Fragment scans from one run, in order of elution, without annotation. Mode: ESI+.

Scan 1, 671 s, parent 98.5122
m/z | Height
79.000 | 563
86.006 | 511
87.004 | 9999
87.993 | 616
88.007 | 881
89.004 | 511
90.948 | 1427
95.014 | 2342
95.983 | 528
96.011 | 6690
96.077 | 563
97.010 | 2130

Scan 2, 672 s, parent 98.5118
m/z | Height
78.001 | 2302
80.973 | 1565
86.874 | 468
87.003 | 9999
87.966 | 378
88.005 | 378
89.935 | 396
89.958 | 593
90.947 | 612
93.958 | 396
96.009 | 9825
97.010 | 3633

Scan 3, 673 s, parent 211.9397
m/z | Height
84.960 | 750
98.975 | 695
105.036 | 5580
143.982 | 611
143.997 | 778
149.040 | 583
149.060 | 7387
150.062 | 1361
154.976 | 889
158.053 | 889
162.901 | 639
170.914 | 2695
180.006 | 695
180.910 | 2138
188.919 | 2500
190.044 | 833
193.930 | 3056
196.974 | 639
200.959 | 750
206.938 | 1361
208.861 | 1055
211.936 | 9999

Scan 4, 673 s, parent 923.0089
m/z | Height
245.934 | 452
247.932 | 2110
248.917 | 581
250.911 | 952
299.927 | 630
319.929 | 500
321.930 | 1899
341.935 | 527
431.946 | 705
433.936 | 818
453.950 | 1340
543.961 | 511
545.963 | 522
565.962 | 1592
566.970 | 549
657.967 | 791
675.978 | 813
677.974 | 4831
678.979 | 877
789.991 | 6340
790.987 | 1113
923.011 | 9999

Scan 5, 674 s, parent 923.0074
m/z | Height
229.921 | 1524
245.939 | 550
247.933 | 1398
248.918 | 484
250.913 | 560
299.928 | 575
321.926 | 1166
341.933 | 535
431.950 | 530
433.944 | 586
451.954 | 474
453.951 | 934
454.943 | 484
545.956 | 1287
565.960 | 1635
657.967 | 818
675.983 | 732
677.975 | 3824
678.973 | 818
789.989 | 6087
790.988 | 742
923.012 | 9999

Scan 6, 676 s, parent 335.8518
m/z | Height
149.060 | 751
232.872 | 3044
240.878 | 636
250.882 | 2389
252.842 | 886
253.020 | 1098
279.881 | 597
288.902 | 1214
292.367 | 771
295.349 | 828
301.885 | 616
302.886 | 1214
308.862 | 616
311.370 | 655
312.003 | 732
312.836 | 1387
319.882 | 616
328.852 | 963
329.844 | 1252
330.846 | 9999
331.851 | 809
332.843 | 925

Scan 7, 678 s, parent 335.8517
m/z | Height
191.053 | 900
250.881 | 2571
252.888 | 848
267.894 | 823
268.885 | 1362
270.888 | 848
272.890 | 848
274.891 | 848
288.863 | 1131
302.873 | 823
306.844 | 900
311.824 | 1234
312.835 | 6401
313.837 | 925
314.875 | 2854
322.827 | 1311
327.865 | 925
329.855 | 848
330.848 | 9999
332.841 | 1465
334.092 | 1028
335.853 | 2751

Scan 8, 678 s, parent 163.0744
m/z | Height
95.050 | 381
101.987 | 309
102.969 | 454
105.033 | 5805
117.959 | 309
117.980 | 581
119.940 | 399
131.976 | 908
135.994 | 581
136.929 | 345
139.980 | 1887
153.957 | 290
154.000 | 653
163.077 | 9999

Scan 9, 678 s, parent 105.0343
m/z | Height
77.042 | 524
93.015 | 602
95.048 | 2015
105.033 | 9999

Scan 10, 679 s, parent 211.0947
m/z | Height
88.949 | 467
89.065 | 934
105.035 | 6562
148.817 | 442
148.984 | 565
149.061 | 9999
150.062 | 1621
162.902 | 442
164.080 | 663
170.920 | 2064
171.065 | 565
176.978 | 663
179.005 | 590
180.911 | 1254
181.040 | 639
181.096 | 688
188.926 | 2088
193.931 | 1769
195.920 | 688
200.006 | 835
204.967 | 1327

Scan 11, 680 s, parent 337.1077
m/z | Height
98.984 | 397
116.989 | 84
232.871 | 138
242.868 | 96
250.884 | 188
253.021 | 123
268.891 | 200
283.888 | 77
285.889 | 94
288.818 | 89
292.697 | 91
293.887 | 190
310.901 | 81
311.987 | 79
312.837 | 355
315.918 | 77
316.887 | 116
327.797 | 79
330.847 | 1261
331.840 | 163
334.371 | 79
337.104 | 9999

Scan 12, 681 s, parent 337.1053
m/z | Height
98.984 | 554
149.056 | 115
187.070 | 88
188.926 | 152
232.871 | 174
246.861 | 94
250.881 | 75
267.887 | 110
280.909 | 91
285.893 | 217
291.863 | 91
297.882 | 75
307.882 | 83
312.828 | 294
314.857 | 86
320.901 | 86
322.881 | 96
325.932 | 86
330.847 | 1033
332.853 | 152
334.341 | 110
337.105 | 9999

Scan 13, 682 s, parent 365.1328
m/z | Height
144.990 | 216
192.063 | 261
248.894 | 222
263.070 | 196
275.858 | 255
285.036 | 222
285.878 | 346
287.867 | 196
296.889 | 392
301.855 | 301
317.017 | 222
318.882 | 235
321.162 | 209
323.827 | 216
326.334 | 235
328.865 | 216
331.365 | 196
338.362 | 189
348.858 | 189
349.363 | 222
362.990 | 386
365.137 | 9999

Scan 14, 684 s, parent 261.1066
m/z | Height
79.054 | 655
178.988 | 721
198.991 | 1443
220.934 | 1180
225.148 | 885
226.886 | 623
237.942 | 885
261.110 | 9999

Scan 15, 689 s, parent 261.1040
m/z | Height
154.941 | 7074
163.939 | 5365
166.087 | 5607
196.927 | 4145
197.010 | 5854
201.111 | 3903
203.934 | 6096
207.024 | 5854
216.939 | 8290
219.032 | 5365
219.873 | 3903
230.074 | 5123
237.069 | 6096
240.921 | 9999

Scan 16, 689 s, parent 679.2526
m/z | Height
164.076 | 1114
192.955 | 853
337.105 | 7079
337.196 | 754
338.113 | 1344
339.127 | 918
365.136 | 9999
366.137 | 2229
367.144 | 1049
424.828 | 655
436.720 | 787
458.745 | 820
467.761 | 1049
512.832 | 655
542.473 | 853
596.463 | 688
598.673 | 1016
600.697 | 885
606.196 | 688
624.120 | 885
660.055 | 820
660.602 | 754

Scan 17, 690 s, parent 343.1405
m/z | Height
105.033 | 2800
150.061 | 246
162.098 | 238
162.950 | 328
163.075 | 9999
164.077 | 1026
164.991 | 263
201.044 | 222
229.034 | 205
255.869 | 254
259.870 | 287
267.865 | 213
273.878 | 205
299.084 | 312
310.386 | 263
310.856 | 205
318.894 | 205
325.814 | 238
326.017 | 246
330.390 | 271

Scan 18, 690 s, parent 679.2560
m/z | Height
105.034 | 797
331.958 | 874
332.257 | 488
337.108 | 4267
338.095 | 900
365.136 | 9999
366.136 | 2210
438.795 | 617
527.698 | 514
538.707 | 643
540.716 | 643
548.710 | 540
565.843 | 617
580.889 | 823
588.388 | 591
597.960 | 540
615.627 | 463
618.382 | 488
626.690 | 668
630.987 | 488
639.379 | 643
642.568 | 514

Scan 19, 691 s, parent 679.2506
m/z | Height
320.866 | 577
337.103 | 8661
338.080 | 646
338.114 | 947
339.115 | 623
365.068 | 762
365.098 | 2333
365.137 | 9999
366.136 | 2795
391.082 | 577
402.771 | 577
443.710 | 970
484.774 | 669
496.786 | 577
572.409 | 623
574.688 | 901
579.995 | 739
594.678 | 554
608.348 | 623
617.989 | 623
618.815 | 716
646.720 | 762

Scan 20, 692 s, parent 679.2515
m/z | Height
210.917 | 381
320.909 | 417
337.103 | 4792
338.095 | 435
339.117 | 835
344.788 | 454
365.073 | 345
365.135 | 9999
366.064 | 381
366.143 | 1180
366.934 | 472
368.140 | 653
394.802 | 363
515.697 | 345
539.604 | 399
564.653 | 581
580.702 | 508
581.762 | 435
586.124 | 581
599.631 | 454
614.706 | 417
659.132 | 399

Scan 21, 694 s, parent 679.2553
m/z | Height
105.013 | 660
163.073 | 566
249.186 | 825
337.006 | 873
337.055 | 991
337.102 | 8417
337.964 | 495
338.055 | 472
338.101 | 1250
365.134 | 9999
366.145 | 1533
367.144 | 519
378.901 | 707
420.783 | 519
422.837 | 755
440.697 | 590
448.997 | 684
485.769 | 495
587.940 | 896
614.135 | 543
626.769 | 519
644.289 | 543

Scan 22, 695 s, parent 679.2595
m/z | Height
144.065 | 1250
163.075 | 612
241.906 | 612
333.214 | 765
336.330 | 638
336.982 | 867
337.056 | 612
337.105 | 5048
338.108 | 2524
365.049 | 485
365.135 | 9999
366.137 | 2373
367.139 | 944
368.776 | 510
374.965 | 536
400.776 | 714
405.031 | 740
460.785 | 536
493.049 | 765
578.713 | 510
586.748 | 587
604.138 | 612

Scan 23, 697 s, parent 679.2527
m/z | Height
105.034 | 776
163.074 | 388
337.103 | 3530
338.109 | 2218
365.080 | 554
365.135 | 9999
366.141 | 1589
408.782 | 370
440.856 | 610
486.762 | 351
499.780 | 610
525.821 | 351
539.713 | 554
557.881 | 610
560.650 | 518
570.038 | 573
595.906 | 425
610.977 | 702
632.654 | 351
633.748 | 481
633.804 | 370
654.954 | 407

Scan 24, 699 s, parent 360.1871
m/z | Height
83.083 | 441
105.033 | 1385
163.074 | 9999
164.064 | 685
164.088 | 1005
164.801 | 381
188.926 | 411
204.872 | 487
216.896 | 411
230.069 | 456
235.170 | 365
295.884 | 502
312.834 | 594
314.867 | 1233
318.866 | 502
319.349 | 563
321.012 | 518
323.226 | 396
334.818 | 365
335.097 | 685
337.885 | 669
347.806 | 472

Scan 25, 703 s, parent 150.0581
m/z | Height
97.006 | 842
105.033 | 9999
122.007 | 621
126.044 | 732
126.972 | 355
132.005 | 1862
134.972 | 576
137.853 | 355
138.056 | 554
144.981 | 1108
150.062 | 5278

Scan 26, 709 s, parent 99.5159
m/z | Height
80.977 | 3709
87.007 | 9999
88.000 | 4354
92.947 | 3225
97.012 | 4514

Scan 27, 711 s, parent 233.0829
m/z | Height
105.034 | 9999
158.090 | 1428
171.916 | 1654
179.999 | 1729
190.994 | 2255
197.014 | 2180
199.931 | 1578
209.066 | 5337
210.941 | 4061
211.939 | 4735
212.956 | 2330
212.987 | 2406
214.995 | 1804
215.022 | 5037
216.043 | 1804

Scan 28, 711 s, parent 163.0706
m/z | Height
95.053 | 2146
99.974 | 1476
105.033 | 9999
106.031 | 1208
118.945 | 1946
124.055 | 1946
127.042 | 1342
131.049 | 1275
135.047 | 1476

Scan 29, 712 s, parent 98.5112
m/z | Height
87.004 | 9999
88.004 | 1722
96.010 | 4666

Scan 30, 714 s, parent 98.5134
m/z | Height
77.994 | 1999
86.005 | 1705
87.005 | 9999
96.011 | 2883
97.008 | 1940

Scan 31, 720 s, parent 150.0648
m/z | Height
105.034 | 9999
106.036 | 1596
106.943 | 756
108.912 | 700
110.006 | 588
126.972 | 672
128.016 | 952
131.922 | 952
132.001 | 1008
150.064 | 6301

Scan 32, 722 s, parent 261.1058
m/z | Height
118.919 | 1101
125.090 | 625
149.061 | 625
155.969 | 744
188.117 | 744
197.921 | 595
209.158 | 1101
214.923 | 565
215.023 | 804
218.997 | 565
226.840 | 595
232.049 | 774
238.881 | 536
238.928 | 952
239.066 | 923
248.943 | 476
255.017 | 923
261.108 | 9999

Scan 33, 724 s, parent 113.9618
m/z | Height
90.917 | 804
90.947 | 6572
95.046 | 1014
100.030 | 979
100.942 | 2168
108.960 | 2937
113.964 | 9999

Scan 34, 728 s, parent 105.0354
m/z | Height
77.038 | 553
95.048 | 1755
96.809 | 433
105.033 | 9999

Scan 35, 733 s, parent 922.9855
m/z | Height
185.950 | 956
229.923 | 1175
245.935 | 1265
247.933 | 3295
250.911 | 2062
256.961 | 1065
319.925 | 886
321.925 | 2180
341.939 | 1483
433.941 | 2071
451.953 | 1026
453.949 | 2420
454.928 | 867
543.970 | 966
545.958 | 1772
565.963 | 3088
655.973 | 946
657.965 | 1195
677.978 | 6182
678.978 | 2330
789.989 | 9999
790.996 | 1673

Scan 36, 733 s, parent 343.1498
m/z | Height
95.047 | 222
105.034 | 4279
149.055 | 203
163.046 | 435
163.076 | 9999
164.083 | 1014
207.139 | 232
247.884 | 309
287.360 | 213
292.351 | 232
295.851 | 222
299.127 | 251
301.882 | 309
305.897 | 348
320.867 | 213

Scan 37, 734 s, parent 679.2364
m/z | Height
133.044 | 334
188.914 | 257
337.103 | 4794
338.028 | 373
338.080 | 655
365.134 | 9999
366.141 | 2069
367.144 | 771
393.889 | 321
452.815 | 309
466.289 | 360
481.875 | 321
483.753 | 283
528.945 | 257
539.879 | 283
574.584 | 360
604.335 | 411
626.382 | 270
636.018 | 270
641.037 | 321
655.977 | 399
662.199 | 309

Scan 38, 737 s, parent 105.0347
m/z | Height
77.039 | 1111
95.049 | 1367
105.032 | 9999

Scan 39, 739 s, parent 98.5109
m/z | Height
74.952 | 811
78.000 | 991
86.007 | 1306
87.004 | 9999
88.026 | 1397
90.949 | 1216
96.009 | 6443
97.010 | 1171

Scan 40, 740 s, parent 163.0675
m/z | Height
83.052 | 1553
89.059 | 1738
105.032 | 9999
131.031 | 993

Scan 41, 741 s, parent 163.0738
m/z | Height
81.034 | 746
83.053 | 588
93.062 | 837
103.052 | 724
105.033 | 5522
106.037 | 1177
139.982 | 1516
145.017 | 475
149.062 | 475
150.975 | 475
163.077 | 9999

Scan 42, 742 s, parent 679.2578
m/z | Height
228.908 | 466
235.125 | 482
242.135 | 386
244.095 | 418
337.056 | 595
337.106 | 5610
338.110 | 1720
365.077 | 563
365.135 | 9999
366.087 | 402
366.138 | 4228
461.080 | 402
488.484 | 579
490.553 | 514
523.175 | 482
533.743 | 595
549.188 | 402
558.763 | 354
564.921 | 370
577.851 | 386
623.030 | 450
654.089 | 595

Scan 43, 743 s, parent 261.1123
m/z | Height
105.032 | 870
158.902 | 714
158.954 | 559
174.020 | 745
188.919 | 621
190.966 | 1242
208.175 | 497
213.971 | 652
220.024 | 776
238.006 | 590
250.943 | 839
261.111 | 9999

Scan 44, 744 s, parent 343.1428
m/z | Height
103.923 | 339
105.034 | 2225
163.075 | 9999
164.077 | 2005
165.090 | 302
185.982 | 302
205.003 | 238
209.056 | 403
262.930 | 265
267.911 | 238
269.903 | 265
280.892 | 201
282.930 | 302
283.021 | 348
285.809 | 366
295.055 | 220
303.369 | 265
318.851 | 320
318.885 | 375
323.226 | 284
332.140 | 284

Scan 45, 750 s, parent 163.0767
m/z | Height
105.032 | 5000
106.035 | 923
107.952 | 461
118.992 | 846
121.068 | 641
136.101 | 487
151.039 | 820
153.013 | 436
163.074 | 9999

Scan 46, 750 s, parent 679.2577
m/z | Height
105.036 | 348
149.055 | 377
336.182 | 377
337.008 | 305
337.104 | 6821
338.102 | 1117
364.030 | 290
365.040 | 305
365.064 | 377
365.137 | 9999
366.139 | 1654
367.134 | 450
393.175 | 305
415.742 | 319
443.094 | 319
452.837 | 290
470.041 | 406
481.426 | 392
533.824 | 377
542.596 | 464
632.676 | 363
637.974 | 305

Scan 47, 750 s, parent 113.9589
m/z | Height
90.947 | 9999
100.942 | 1250
102.945 | 850
108.957 | 4696

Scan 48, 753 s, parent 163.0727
m/z | Height
105.035 | 6113
119.083 | 810
119.977 | 676
124.954 | 709
127.978 | 810
135.990 | 540
139.982 | 946
163.075 | 9999

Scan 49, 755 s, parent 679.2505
m/z | Height
261.173 | 270
267.042 | 244
313.055 | 424
337.104 | 5590
338.112 | 1182
342.866 | 334
357.731 | 488
360.687 | 347
365.137 | 9999
366.139 | 1376
370.892 | 283
433.883 | 296
490.143 | 347
500.770 | 231
519.309 | 360
548.441 | 386
555.754 | 360
556.711 | 283
560.496 | 360
583.171 | 231
607.731 | 244
639.802 | 257

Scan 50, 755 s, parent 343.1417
m/z | Height
77.038 | 251
78.031 | 243
105.032 | 2108
149.060 | 321
163.075 | 9999
164.078 | 1183
211.067 | 290
215.022 | 235
218.863 | 259
229.056 | 212
239.094 | 204
307.379 | 259

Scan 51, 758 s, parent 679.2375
m/z | Height
215.022 | 337
256.972 | 474
337.105 | 6884
338.111 | 2281
339.113 | 486
361.172 | 362
365.056 | 337
365.133 | 9999
365.200 | 424
366.138 | 1795
380.844 | 349
450.841 | 399
457.809 | 449
468.109 | 611
509.491 | 362
519.268 | 411
524.798 | 449
594.418 | 337
602.915 | 337
604.905 | 461
617.495 | 499
626.013 | 374

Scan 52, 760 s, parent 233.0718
m/z | Height
105.032 | 9999
107.038 | 2941
164.997 | 2823
179.004 | 2235
180.907 | 2235
192.975 | 4119
193.014 | 2000
194.967 | 4000
198.020 | 2470
209.067 | 6001
211.923 | 2823
211.947 | 3295
212.982 | 3060
215.020 | 1883
218.076 | 2118

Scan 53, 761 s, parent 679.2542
m/z | Height
121.103 | 412
236.060 | 617
286.863 | 360
335.190 | 360
337.104 | 9999
338.102 | 1800
364.157 | 686
365.063 | 1046
365.136 | 9125
366.141 | 3122
367.139 | 429
375.221 | 532
420.788 | 360
436.002 | 549
517.971 | 429
543.992 | 377
548.871 | 514
568.249 | 446
570.302 | 600
600.447 | 480
618.243 | 395
651.077 | 395

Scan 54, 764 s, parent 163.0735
m/z | Height
105.008 | 671
105.032 | 3444
119.089 | 640
119.973 | 1128
127.033 | 640
128.937 | 549
139.980 | 671
141.027 | 671
163.075 | 9999

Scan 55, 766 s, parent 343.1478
m/z | Height
105.035 | 1285
106.036 | 388
149.056 | 314
163.076 | 9999
163.112 | 232
164.078 | 1114
245.000 | 209
283.029 | 433
296.879 | 217
307.981 | 209
311.019 | 202

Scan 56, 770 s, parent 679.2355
m/z | Height
168.986 | 333
305.784 | 348
337.104 | 7831
338.110 | 1833
339.107 | 318
339.132 | 394
340.112 | 485
359.695 | 364
365.135 | 9999
366.138 | 2712
367.140 | 606
369.160 | 333
451.056 | 379
469.847 | 318
472.854 | 333
550.220 | 515
566.329 | 364
571.403 | 348
579.373 | 409
599.290 | 621
630.025 | 333
637.128 | 364

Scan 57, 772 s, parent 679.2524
m/z | Height
77.039 | 326
96.039 | 338
303.956 | 350
337.105 | 4179
338.108 | 1268
339.096 | 254
347.017 | 314
365.136 | 9999
366.133 | 3213
381.302 | 314
393.054 | 266
471.058 | 278
493.060 | 471
510.737 | 266
541.941 | 350
544.393 | 399
547.931 | 266
553.697 | 302
585.016 | 266
593.444 | 302
641.232 | 278
645.633 | 399

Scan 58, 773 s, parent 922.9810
m/z | Height
212.917 | 795
229.918 | 747
245.939 | 1807
247.931 | 4434
250.912 | 976
259.948 | 928
319.932 | 1084
321.931 | 4157
433.940 | 1519
451.960 | 807
453.951 | 2626
545.955 | 1579
565.963 | 4373
566.962 | 747
655.985 | 1313
657.968 | 1265
675.980 | 1024
677.896 | 844
677.977 | 5412
678.971 | 2145
789.993 | 9999
790.988 | 1120

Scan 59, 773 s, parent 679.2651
m/z | Height
129.055 | 234
302.833 | 254
337.107 | 5307
338.071 | 234
338.107 | 1249
339.104 | 536
365.135 | 9999
366.095 | 234
366.135 | 2605
366.976 | 244
368.935 | 293
389.058 | 244
391.831 | 293
492.395 | 244
512.425 | 293
524.776 | 244
542.232 | 283
545.006 | 371
588.978 | 244
594.570 | 302
610.116 | 263
619.024 | 283

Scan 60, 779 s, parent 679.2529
m/z | Height
189.993 | 296
243.093 | 419
249.075 | 247
337.038 | 308
337.105 | 6484
338.108 | 777
351.058 | 456
365.137 | 9999
366.096 | 259
366.140 | 3305
370.048 | 345
404.998 | 284
457.026 | 370
512.888 | 333
513.379 | 284
513.940 | 370
520.302 | 333
540.225 | 395
597.020 | 296
605.428 | 284
619.713 | 321
637.323 | 271

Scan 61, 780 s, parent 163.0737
m/z | Height
98.987 | 577
100.963 | 577
102.052 | 687
105.018 | 604
105.032 | 2225
117.057 | 796
117.979 | 742
122.020 | 549
122.057 | 687
149.010 | 1044
163.075 | 9999

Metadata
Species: Homo sapiens
Mass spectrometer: maXis
Run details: material: feces
Data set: Danone fermentation study
MassIVE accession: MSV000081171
